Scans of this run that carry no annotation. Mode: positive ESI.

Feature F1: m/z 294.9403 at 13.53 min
+++ (over 25%): [115.965, 117.960]
++ (5 to 25%): [90.979, 97.990, 98.964, 100.956, 116.968, 118.965, 118.985, 119.957, 120.957, 126.973, 133.973, 148.962, 211.946, 211.987, 254.145, 254.283]

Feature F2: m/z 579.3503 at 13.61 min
+++ (over 25%): [327.229, 579.351]
++ (5 to 25%): [144.835, 155.032, 174.939, 175.004, 184.978, 189.009, 199.155, 200.062, 231.130, 243.085, 255.054, 278.057, 331.150, 351.217, 373.228, 405.076]

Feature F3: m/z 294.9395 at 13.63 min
+++ (over 25%): [115.964, 117.961]
++ (5 to 25%): [113.147, 116.969, 118.974, 119.953, 121.953, 131.999, 135.976, 158.968, 180.074, 198.099, 211.947, 213.118, 214.105, 229.960, 249.963]
+ (up to 5%): [76.937]

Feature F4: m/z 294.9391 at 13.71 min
+++ (over 25%): [115.965, 117.960, 211.945]
++ (5 to 25%): [74.938, 99.949, 119.956, 133.936, 133.976, 135.967, 161.979, 170.996, 172.087, 178.920, 191.179, 225.126, 229.955, 247.963, 247.987]

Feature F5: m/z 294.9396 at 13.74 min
+++ (over 25%): [115.965, 117.960, 119.955]
++ (5 to 25%): [71.958, 74.934, 99.041, 133.975, 134.977, 143.958, 161.968, 181.105, 211.942, 229.957, 231.956, 237.103, 247.972, 252.269, 270.282]

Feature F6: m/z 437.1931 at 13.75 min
+++ (over 25%): [437.193]
++ (5 to 25%): [158.970, 161.122, 189.022, 196.911, 213.231, 226.065, 227.089, 259.102, 274.047, 295.068, 301.207, 302.072, 307.043, 327.221, 327.733, 400.218, 435.327]

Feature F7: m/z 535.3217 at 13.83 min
+++ (over 25%): [535.326]
++ (5 to 25%): [76.949, 90.977, 133.063, 158.962, 184.886, 184.980, 232.067, 236.287, 269.802, 287.082, 309.133, 318.791, 381.256, 489.233, 491.227, 494.077, 532.382]

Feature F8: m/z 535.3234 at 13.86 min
+++ (over 25%): [90.975, 535.322]
++ (5 to 25%): [163.003, 198.959, 217.886, 276.881, 315.170, 342.203, 409.184, 441.387, 448.136, 466.246, 478.819, 489.312, 490.183, 491.284, 533.304, 533.336]

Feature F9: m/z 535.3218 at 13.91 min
+++ (over 25%): [535.325]
++ (5 to 25%): [111.049, 111.066, 125.020, 164.116, 214.993, 218.990, 229.028, 233.037, 260.131, 266.927, 303.002, 314.130, 331.207, 442.164, 449.441, 450.272, 461.814]

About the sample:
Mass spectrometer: maXis
Run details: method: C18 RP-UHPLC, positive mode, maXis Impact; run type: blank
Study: Breast Milk metabolomics - Solvent Screen
